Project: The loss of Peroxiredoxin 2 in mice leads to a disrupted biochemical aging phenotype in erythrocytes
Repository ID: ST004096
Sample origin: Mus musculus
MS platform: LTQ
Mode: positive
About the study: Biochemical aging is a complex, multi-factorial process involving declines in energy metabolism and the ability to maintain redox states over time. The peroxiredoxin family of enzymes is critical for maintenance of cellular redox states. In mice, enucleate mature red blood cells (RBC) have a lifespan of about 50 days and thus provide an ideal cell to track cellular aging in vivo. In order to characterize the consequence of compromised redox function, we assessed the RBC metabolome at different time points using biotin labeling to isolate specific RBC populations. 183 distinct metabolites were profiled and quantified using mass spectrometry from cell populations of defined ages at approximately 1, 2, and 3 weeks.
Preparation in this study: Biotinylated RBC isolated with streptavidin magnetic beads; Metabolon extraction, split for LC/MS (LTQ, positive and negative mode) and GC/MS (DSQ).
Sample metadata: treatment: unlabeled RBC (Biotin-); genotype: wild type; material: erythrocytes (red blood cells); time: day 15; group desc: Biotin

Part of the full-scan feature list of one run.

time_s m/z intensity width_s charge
32 146.2 6.1e5 6 -
33 150.9 1.6e5 3 -
33 105.0 9.3e4 3 1
33 136.9 6.9e4 3 -
34 147.2 2.4e5 3 1
36 514.7 6.9e4 5 -
37 446.8 1.0e5 4 1
37 378.8 1.1e5 4 1
38 310.8 2.2e5 4 1
38 766.4 7.9e4 3 1
38 666.6 7.1e4 4 1
38 478.7 2.1e5 3 1
38 410.7 2.0e5 3 1
38 207.0 1.6e5 3 1
38 494.7 1.5e5 3 1
38 614.6 1.2e5 4 1
38 682.5 1.0e5 3 1
38 358.7 9.7e4 3 -
38 426.7 8.2e4 4 1
38 782.5 7.8e4 3 1
38 750.5 7.7e4 4 1
38 510.7 7.2e4 3 1
38 107.0 8.2e5 4 1
38 190.8 6.6e5 3 1
38 123.0 4.5e5 3 -
38 258.9 3.4e5 3 1
38 326.7 3.4e5 4 1
38 242.9 3.1e5 4 1
38 168.8 3.0e5 3 -
38 342.7 2.3e5 3 1
38 227.0 2.1e5 4 -
38 159.0 2.0e5 5 -
38 462.7 1.9e5 4 1
38 274.9 1.9e5 3 -
38 546.6 1.7e5 4 1
38 562.6 1.4e5 3 1
38 630.5 1.3e5 3 1
38 698.5 1.2e5 3 1
38 646.5 1.1e5 3 1
38 530.7 1.1e5 4 1
